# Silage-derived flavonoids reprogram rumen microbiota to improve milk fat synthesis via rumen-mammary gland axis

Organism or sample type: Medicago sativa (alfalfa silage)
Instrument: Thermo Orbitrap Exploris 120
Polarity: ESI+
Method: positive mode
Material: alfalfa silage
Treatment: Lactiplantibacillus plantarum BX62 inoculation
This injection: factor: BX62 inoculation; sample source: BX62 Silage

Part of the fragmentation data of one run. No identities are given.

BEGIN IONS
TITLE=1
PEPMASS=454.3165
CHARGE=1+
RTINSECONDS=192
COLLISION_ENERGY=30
144.1019 999
454.3173 190
END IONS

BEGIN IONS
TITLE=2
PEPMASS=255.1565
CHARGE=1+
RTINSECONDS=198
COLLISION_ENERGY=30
81.0699 10
93.0699 7
95.0857 8
97.0650 6
107.0858 5
109.1014 6
211.1080 8
229.0603 6
255.1568 999
END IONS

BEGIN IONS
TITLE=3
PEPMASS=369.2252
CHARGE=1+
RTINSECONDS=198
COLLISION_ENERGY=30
84.0808 11
97.0281 6
222.1487 6
305.0809 6
315.0859 6
319.0957 5
324.2174 6
325.0521 6
337.1077 19
337.1630 8
350.2023 8
351.2153 11
352.1879 16
369.2250 999
END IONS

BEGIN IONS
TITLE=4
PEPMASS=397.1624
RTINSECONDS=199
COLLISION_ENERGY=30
127.0002 88
210.1842 53
249.1464 379
250.1519 46
268.1913 52
291.1557 42
293.1361 999
294.1398 86
311.1465 190
335.1456 78
353.1572 411
354.1589 48
END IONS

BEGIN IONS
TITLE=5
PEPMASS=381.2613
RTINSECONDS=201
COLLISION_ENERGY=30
133.0324 6
136.0619 12
137.0460 8
147.0442 13
235.1439 9
338.2301 17
363.1762 7
363.2537 7
381.2607 999
END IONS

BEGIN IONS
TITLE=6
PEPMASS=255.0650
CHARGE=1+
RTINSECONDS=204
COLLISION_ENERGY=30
254.9949 7
255.0091 6
255.0652 999
255.1207 6
255.1559 78
255.1945 8
END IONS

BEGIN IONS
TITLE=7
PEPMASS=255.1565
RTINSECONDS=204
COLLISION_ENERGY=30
254.9951 7
255.0092 6
255.0653 999
255.1208 6
255.1559 60
END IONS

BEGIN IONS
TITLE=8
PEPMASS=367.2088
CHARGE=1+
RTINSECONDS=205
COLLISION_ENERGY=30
349.1993 14
367.2091 999
END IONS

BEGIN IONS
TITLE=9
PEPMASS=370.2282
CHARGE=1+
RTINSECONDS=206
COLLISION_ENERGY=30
177.0542 9
225.1090 9
370.2279 999
END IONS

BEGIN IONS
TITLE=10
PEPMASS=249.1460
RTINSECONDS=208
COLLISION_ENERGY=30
69.0698 13
79.0542 11
81.0700 16
93.0701 16
95.0855 12
105.0704 12
107.0857 15
121.0648 11
121.1013 18
133.1012 11
135.0443 13
203.1432 13
231.1380 11
249.1464 999
END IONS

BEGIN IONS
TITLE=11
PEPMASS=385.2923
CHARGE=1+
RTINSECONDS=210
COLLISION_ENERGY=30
367.2111 6
385.2914 999
END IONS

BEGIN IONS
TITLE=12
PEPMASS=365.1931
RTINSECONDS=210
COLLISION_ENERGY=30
347.1843 7
365.1935 999
END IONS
